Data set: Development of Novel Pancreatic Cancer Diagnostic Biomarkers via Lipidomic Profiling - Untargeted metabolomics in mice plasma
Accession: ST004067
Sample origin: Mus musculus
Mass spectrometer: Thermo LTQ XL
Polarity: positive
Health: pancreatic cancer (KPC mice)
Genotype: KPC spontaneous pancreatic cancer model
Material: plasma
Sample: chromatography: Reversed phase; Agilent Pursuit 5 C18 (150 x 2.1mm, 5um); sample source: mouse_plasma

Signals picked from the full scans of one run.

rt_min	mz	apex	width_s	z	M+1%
0.06	152.946	2.7e5	4	-	-
0.30	115.359	3.2e5	6	-	-
0.71	152.946	3.3e5	5	-	-
0.81	280.161	2.7e5	4	-	-
0.99	115.387	3.3e5	3	-	-
1.04	195.035	4.5e5	3	-	-
1.10	80.947	6.5e5	3	-	-
1.15	83.042	1.6e6	5	-	-
1.15	216.922	1.4e6	13	-	-
1.16	61.043	1.3e6	4	-	-
1.18	203.051	1.1e7	12	-	-
1.18	219.025	1.2e6	9	-	-
1.19	140.067	4.3e6	10	-	-
1.21	121.078	2.3e6	6	-	-
1.21	118.086	1.7e6	17	-	-
1.22	301.140	3.7e6	14	-	-
1.22	83.021	2.1e6	4	-	-
1.22	61.039	1.9e6	6	-	-
1.22	217.103	1.0e7	12	1	9
1.22	261.129	2.5e6	12	-	-
1.22	281.171	1.7e6	16	-	-
1.22	275.145	1.1e6	10	-	-
1.22	319.171	1.0e6	9	-	-
1.23	158.963	2.8e6	11	-	-
1.23	226.950	2.7e6	10	-	-
1.23	231.119	9.5e5	7	-	-
1.24	90.976	1.9e6	11	-	-
1.24	83.046	1.2e6	5	-	-
1.27	135.002	2.6e6	9	-	-
1.27	270.976	9.8e5	4	-	-
1.28	157.083	1.7e6	16	-	-
1.32	132.101	4.6e6	15	-	-
1.32	166.085	2.1e6	10	-	-
1.32	289.161	1.4e6	10	-	-
1.32	333.187	1.4e6	10	-	-
1.32	245.135	1.1e6	4	-	-
1.34	121.071	1.6e6	13	-	-
1.34	179.063	8.2e5	4	-	-
1.34	347.202	9.5e5	2	-	-
1.34	303.177	8.5e5	2	-	-
1.35	273.066	1.9e6	4	-	-
1.35	80.947	6.6e5	4	-	-
1.36	61.044	1.4e6	6	-	-
1.37	251.084	1.5e6	5	-	-
1.39	61.039	1.9e6	14	-	-
1.42	455.300	6.9e5	4	-	-
1.46	340.110	9.0e5	3	-	-
1.46	275.081	8.7e5	3	-	-
1.47	229.140	2.7e6	6	-	-
1.47	253.099	1.7e6	6	-	-
1.48	207.158	3.4e6	7	-	-
1.51	391.228	1.1e6	3	-	-
1.52	247.089	1.3e6	5	-	-
1.52	359.202	1.2e6	9	-	-
1.57	267.115	4.4e6	8	-	-
1.57	289.097	1.7e6	8	-	-
1.57	323.081	1.1e6	4	-	-
1.58	301.099	2.9e6	8	-	-
1.61	168.047	9.0e6	9	-	-
1.62	421.315	1.0e6	9	-	-
1.63	405.244	1.6e6	6	-	-
1.63	373.218	1.4e6	6	-	-
1.73	751.509	2.1e6	10	1	50
1.73	376.258	8.3e7	13	1	22
1.73	394.288	4.6e6	16	-	-
1.77	398.240	8.6e6	29	1	23
1.80	393.284	2.1e7	16	-	-
1.80	61.064	6.3e6	178	-	-
1.83	419.259	2.2e6	8	-	-
1.84	373.218	1.3e6	8	-	-
1.84	421.315	1.1e6	17	-	-
1.84	449.346	9.3e5	12	-	-
2.04	387.233	1.4e6	9	-	-
2.05	121.122	1.7e7	158	1	8
2.05	103.111	9.3e6	158	1	7
2.05	433.275	2.8e6	8	-	-
2.05	79.075	2.0e6	111	-	-
2.05	145.016	1.1e6	72	-	-
2.05	205.074	1.0e6	62	-	-
2.05	401.249	7.8e5	5	-	-
2.19	392.253	2.1e6	9	-	-
2.20	414.234	1.0e6	9	-	-
2.23	260.236	2.3e6	7	-	-
2.23	239.161	8.6e5	10	-	-
2.23	185.164	6.1e5	6	-	-
2.30	199.168	6.0e5	18	-	-
2.30	433.275	6.0e5	6	-	-
2.33	447.290	1.9e6	7	-	-
2.33	401.249	9.9e5	8	-	-
2.38	135.101	1.1e6	95	-	-
2.45	325.197	6.0e5	4	-	-
2.51	426.319	7.8e5	8	-	-
2.53	373.272	1.2e6	9	-	-
2.53	431.275	8.6e5	8	-	-
2.53	355.262	6.3e5	6	-	-
2.61	461.306	1.1e6	8	-	-
2.64	274.273	1.3e6	11	-	-
2.65	277.179	5.8e5	5	-	-
2.67	157.083	6.4e5	48	-	-
2.67	235.168	6.3e5	4	-	-
2.73	239.199	6.1e5	4	-	-
2.83	288.288	7.6e6	14	1	17
2.89	260.236	2.3e6	4	-	-
2.92	259.189	9.0e6	10	1	15
2.92	281.171	5.6e6	10	1	14
2.92	185.116	7.2e5	6	-	-
2.95	149.023	4.5e6	13	-	-
2.97	301.140	8.4e6	11	1	16
2.97	279.158	8.0e6	11	1	15
2.97	205.085	2.0e6	11	-	-
3.08	393.309	4.1e7	6	1	25
3.08	415.291	4.6e6	7	1	23
3.08	200.200	8.3e5	2	-	-
3.08	289.292	8.3e5	5	-	-
3.13	290.283	7.2e6	10	1	22
3.14	352.306	4.8e6	6	1	19
3.18	349.234	1.6e6	6	-	-
3.19	344.278	1.3e6	4	-	-
3.28	199.168	4.3e7	7	-	-
3.28	287.220	2.4e7	8	1	18
3.28	304.247	2.0e7	8	1	17
3.28	111.116	1.9e7	7	1	9
3.28	69.069	2.8e6	7	-	-
3.30	309.202	4.9e7	9	1	18
3.30	200.172	5.3e6	7	-	-
3.30	325.176	4.4e6	7	-	-
3.37	227.211	1.6e6	4	-	-
3.41	179.063	7.5e5	6	-	-
3.47	281.171	1.9e6	20	-	-
3.47	205.085	8.9e5	13	-	-
3.47	280.161	6.3e5	9	-	-
3.48	135.101	9.0e5	30	-	-
3.48	302.143	8.0e5	9	-	-
3.51	468.306	2.0e6	5	-	-
3.51	494.322	6.3e5	2	-	-
3.52	590.486	9.3e5	4	-	-
3.53	157.083	5.5e5	11	-	-
3.55	518.321	1.2e6	6	-	-
3.60	351.322	1.1e6	5	-	-
3.60	122.125	1.0e6	30	-	-
3.62	494.321	3.1e6	5	1	25
3.63	569.340	6.3e5	2	-	-
3.68	522.344	7.0e5	2	-	-
3.69	228.231	2.5e6	5	-	-
3.72	568.337	3.9e6	4	1	31
3.72	316.320	2.6e6	14	-	-
3.75	544.337	8.1e6	5	1	28
3.75	566.319	8.4e5	3	-	-
3.78	200.200	1.7e6	6	-	-
3.80	520.337	2.8e7	7	1	30
3.80	542.319	2.2e6	10	-	-
3.85	79.075	1.7e6	48	-	-
3.86	214.252	1.8e6	7	-	-
3.89	518.319	9.9e5	3	-	-
3.91	309.250	2.2e6	3	-	-
3.91	255.242	1.7e7	4	1	16
3.91	212.236	1.1e6	3	-	-
3.92	301.140	1.5e6	8	-	-
3.92	281.171	8.6e5	5	-	-
3.95	522.353	3.1e6	4	-	-
3.95	546.353	1.0e6	2	-	-
3.95	122.125	7.6e5	4	-	-
3.98	518.320	4.1e6	7	1	22
3.99	496.337	4.9e7	6	1	26
4.00	280.262	9.7e5	6	-	-
4.04	337.272	3.7e6	5	-	-
4.04	355.282	3.6e6	8	-	-
4.07	242.247	1.6e6	3	-	-
4.08	522.352	1.6e7	6	1	27
4.08	544.335	1.9e6	6	-	-
4.12	377.264	3.5e6	5	-	-
4.12	372.309	2.0e6	3	-	-
4.13	318.314	2.9e6	9	-	-
4.13	231.250	1.4e6	16	-	-
4.14	316.320	2.6e6	8	-	-
4.15	269.257	7.7e6	4	-	-
4.18	256.262	1.9e7	4	1	18
4.21	230.247	9.5e6	21	-	-
4.23	510.353	2.0e6	3	-	-
4.23	313.273	1.5e6	2	-	-
4.28	282.278	2.1e7	5	1	18
4.29	365.301	3.3e6	13	-	-
4.29	270.278	3.1e6	5	-	-
4.29	301.140	2.0e6	19	-	-
4.29	304.260	2.0e6	3	-	-
4.29	283.262	1.9e6	11	-	-
4.29	482.359	1.7e6	2	-	-
4.30	228.231	3.7e7	5	1	15
4.30	325.309	5.3e6	14	-	-
4.30	339.288	2.6e6	3	-	-
4.30	379.280	2.5e6	3	-	-
4.30	357.298	1.7e6	2	-	-
4.32	353.265	1.8e6	2	-	-
4.33	524.369	3.2e6	4	-	-
4.37	283.273	9.5e7	5	1	18
4.37	565.539	2.6e6	3	-	-
4.38	240.267	5.7e6	5	-	-
4.38	651.574	1.9e6	2	-	-
4.39	337.281	2.1e7	4	1	19
4.39	353.255	3.0e6	4	-	-
